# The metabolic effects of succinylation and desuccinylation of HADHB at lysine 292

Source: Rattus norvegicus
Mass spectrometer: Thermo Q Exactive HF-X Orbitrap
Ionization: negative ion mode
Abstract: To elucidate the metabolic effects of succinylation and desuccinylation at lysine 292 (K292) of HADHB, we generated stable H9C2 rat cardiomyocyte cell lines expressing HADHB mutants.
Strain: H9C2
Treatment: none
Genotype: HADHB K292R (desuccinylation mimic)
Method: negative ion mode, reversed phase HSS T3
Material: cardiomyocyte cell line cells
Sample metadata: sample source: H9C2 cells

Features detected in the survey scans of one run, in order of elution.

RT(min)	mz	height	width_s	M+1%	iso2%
5.12	525.245	8.9e5	3	-	-
5.12	195.065	6.7e5	7	-	-
5.12	88.011	5.7e5	48	-	-
5.12	149.023	4.2e5	14	-	-
5.13	139.075	1.7e6	4	-	-
5.14	293.097	5.8e5	3	-	-
5.15	149.060	5.8e6	5	11	-
5.15	243.161	6.5e5	18	-	-
5.17	102.019	9.0e5	96	-	-
5.17	570.197	6.6e5	8	-	-
5.17	207.102	6.2e5	28	-	-
5.17	151.076	5.2e5	10	-	-
5.17	273.474	4.5e5	20	-	-
5.17	111.044	4.4e5	49	-	-
5.18	340.153	2.7e6	5	-	-
5.18	264.157	2.0e6	5	-	-
5.18	300.135	1.9e6	4	-	-
5.18	508.177	1.3e6	3	-	-
5.18	326.142	8.4e5	10	-	-
5.18	362.136	7.4e5	5	-	-
5.18	97.065	6.6e5	6	-	-
5.18	316.978	6.4e5	56	-	-
5.18	279.232	6.4e5	71	-	-
5.18	243.159	5.5e5	15	-	-
5.18	257.176	5.3e5	18	-	-
5.18	640.748	5.0e5	5	-	-
5.18	182.045	4.5e5	7	-	-
5.19	324.180	2.7e6	5	16	-
5.19	225.148	2.0e6	4	-	-
5.19	129.037	8.3e5	52	-	-
5.19	203.074	5.7e5	5	-	-
5.19	119.049	5.7e5	3	-	-
5.19	235.133	4.4e5	14	-	-
5.19	161.036	4.1e5	5	-	-
5.20	283.154	9.7e5	9	-	-
5.20	556.214	9.6e5	5	-	-
5.20	273.171	8.5e5	4	-	-
5.20	188.100	4.0e5	42	-	-
5.22	201.148	2.5e6	5	-	-
5.22	590.200	1.1e6	10	-	-
5.22	638.188	5.8e5	5	-	-
5.22	249.016	4.9e5	4	-	-
5.22	127.050	4.6e5	23	-	-
5.23	343.212	8.0e5	5	-	-
5.23	267.123	5.5e5	21	-	-
5.23	144.029	5.4e5	51	-	-
5.23	255.069	4.6e5	6	-	-
5.24	401.086	2.9e6	4	-	-
5.24	271.118	7.7e5	8	-	-
5.24	271.154	4.5e5	32	-	-
5.24	749.528	4.1e5	7	-	-
5.24	215.053	4.1e5	4	-	-
5.25	227.129	5.2e6	5	15	-
5.25	450.173	2.2e6	4	-	-
5.25	183.138	1.1e6	5	-	-
5.25	646.192	9.7e5	5	-	-
5.25	275.074	5.7e5	3	-	-
5.25	158.126	4.8e5	63	-	-
5.25	255.822	4.0e5	20	-	-
5.27	558.229	4.1e6	4	35	-
5.27	255.055	2.4e6	4	-	-
5.27	165.055	1.3e6	6	-	-
5.27	716.268	1.1e6	8	74	-
5.27	219.066	9.5e5	4	-	-
5.27	280.982	5.2e5	16	-	-
5.27	291.031	4.1e5	3	-	-
5.28	292.159	1.3e6	4	-	-
5.28	166.086	7.5e5	4	-	-
5.28	290.124	5.5e5	6	-	-
5.28	174.886	4.6e5	54	-	-
5.28	112.039	4.2e5	7	-	-
5.29	329.233	3.7e6	9	19	-
5.29	267.160	1.9e6	4	-	-
5.29	241.108	8.7e5	5	-	-
5.29	187.061	5.1e5	25	-	-
5.29	344.978	4.7e5	13	-	-
5.29	715.260	4.0e5	4	-	-
5.30	207.019	1.4e6	4	-	-
5.30	557.217	1.1e6	3	-	-
5.30	290.196	9.5e5	4	-	-
5.30	173.977	8.6e5	5	-	-
5.30	338.178	6.7e5	10	-	-
5.30	240.080	5.3e5	16	-	-
5.30	194.988	4.9e5	4	-	-
5.30	542.199	4.1e5	3	-	-
5.30	266.090	4.1e5	4	-	-
5.30	323.026	4.0e5	7	-	-
5.32	171.980	2.9e6	4	-	-
5.32	301.005	2.0e6	4	-	-
5.32	207.066	1.1e6	7	-	-
5.32	146.965	8.4e5	49	-	-
5.32	144.065	7.0e5	75	-	-
5.32	336.982	5.8e5	3	-	-
5.32	269.020	5.3e5	4	-	-
5.33	244.101	8.6e5	10	-	-
5.33	492.183	4.4e5	19	-	-
5.33	109.028	4.2e5	35	-	-
5.34	187.133	4.2e6	5	11	-
5.34	548.206	2.1e6	3	-	-
5.34	248.080	8.3e5	37	-	-
5.34	443.169	8.0e5	4	-	-
5.34	309.101	5.6e5	19	-	-
5.34	221.035	4.7e5	4	-	-
5.34	235.145	4.5e5	6	-	-
5.34	156.029	4.3e5	16	-	-
5.35	290.141	5.7e6	5	18	-
5.35	245.079	1.8e6	4	-	-
5.35	127.112	9.2e5	9	-	-
5.35	265.108	8.3e5	6	-	-
5.35	654.765	8.0e5	7	57	-
5.35	119.085	6.7e5	5	-	-
5.35	329.069	5.4e5	8	-	-
5.35	101.019	4.2e5	5	-	-
5.37	244.137	4.2e6	7	27	-
5.37	239.128	1.8e6	6	-	-
5.37	269.211	9.6e5	76	-	-
5.37	247.097	8.5e5	6	-	-
5.37	213.186	6.2e5	19	-	-
5.37	195.138	4.9e5	16	-	-
5.38	291.125	4.2e6	5	18	-
5.38	207.139	2.3e6	5	-	-
5.38	261.113	2.0e6	5	-	-
5.38	488.244	1.4e6	7	31	-
5.38	304.155	1.4e6	3	-	-
5.38	251.095	1.4e6	9	-	-
5.38	218.961	8.8e5	4	-	-
5.38	160.956	8.6e5	5	-	-
5.38	168.030	6.6e5	11	-	-
5.38	297.171	6.5e5	14	-	-
5.38	220.959	6.0e5	4	-	-
5.38	215.107	4.9e5	4	-	-
5.38	171.946	4.8e5	34	-	-
5.38	191.071	4.7e5	6	-	-
5.39	179.070	1.5e6	6	-	-
5.39	217.144	1.4e6	4	-	-
5.39	164.071	1.4e6	98	-	-
5.39	141.070	8.3e5	3	-	-
5.39	819.589	7.2e5	9	-	-
5.39	233.117	5.4e5	4	-	-
5.40	338.047	5.7e6	4	12	-
5.40	298.993	3.0e6	4	-	-
5.40	257.139	1.1e6	6	-	-
5.40	304.061	7.0e5	4	-	-
5.42	272.089	3.0e6	4	-	-
5.42	201.024	9.5e5	74	-	-
5.42	179.107	8.8e5	5	-	-
5.42	177.055	5.1e5	10	-	-
5.42	578.195	4.6e5	4	-	-
5.43	269.140	2.3e6	6	-	-
5.43	209.084	1.6e6	8	20	-
5.43	340.159	1.4e6	3	-	-
5.43	122.024	8.6e5	52	-	-
5.43	378.993	8.0e5	13	-	-
5.43	277.145	6.8e5	7	-	-
5.43	431.227	6.4e5	8	-	-
5.43	253.127	6.0e5	4	-	-
5.43	242.079	4.3e5	4	-	-
5.43	163.112	4.2e5	7	-	-
5.45	135.080	4.0e6	5	11	-
5.45	210.930	1.2e6	68	-	-
5.45	489.212	7.2e5	14	-	-
5.45	353.197	5.5e5	6	-	-
5.45	320.186	5.2e5	4	-	-
5.45	285.025	5.0e5	3	-	-
5.47	236.970	2.1e6	65	-	-
5.47	443.170	1.4e6	4	-	-
5.47	510.285	1.3e6	3	-	-
5.47	234.112	8.6e5	4	-	-
5.47	373.132	7.2e5	8	-	-
5.47	273.127	5.7e5	16	-	-
5.47	95.024	5.6e5	68	-	-
5.47	133.013	5.2e5	71	-	-
5.48	447.282	5.5e6	3	42	35
5.48	471.325	2.8e6	3	42	-
5.48	509.283	2.4e6	4	-	-
5.48	493.310	2.1e6	4	36	-
5.48	410.300	7.1e5	4	-	-
5.48	469.262	6.4e5	5	-	-
5.48	621.301	6.3e5	25	-	-
5.48	102.825	4.8e5	4	-	-
5.49	285.126	2.8e6	9	21	-
5.49	143.049	2.1e6	4	-	-
5.49	209.118	1.9e6	7	-	-
5.49	235.978	4.5e5	19	-	-
5.49	324.218	4.3e5	5	-	-
5.49	240.080	4.3e5	16	-	-
5.49	238.968	4.1e5	9	-	-
5.50	173.117	3.3e6	7	-	-
5.50	590.201	3.0e6	5	34	17
5.50	263.128	2.7e6	4	-	-
5.50	345.047	2.6e6	10	-	-
5.50	299.026	2.2e6	13	-	-
5.50	602.312	1.0e6	13	44	-
5.50	346.054	8.8e5	39	-	-
5.51	165.091	2.0e6	5	-	-
5.51	211.096	1.2e6	5	-	-
5.51	405.104	7.3e5	7	-	-
5.51	315.127	6.5e5	7	-	-
5.51	83.024	5.9e5	10	-	-
5.53	155.106	2.0e6	4	-	-
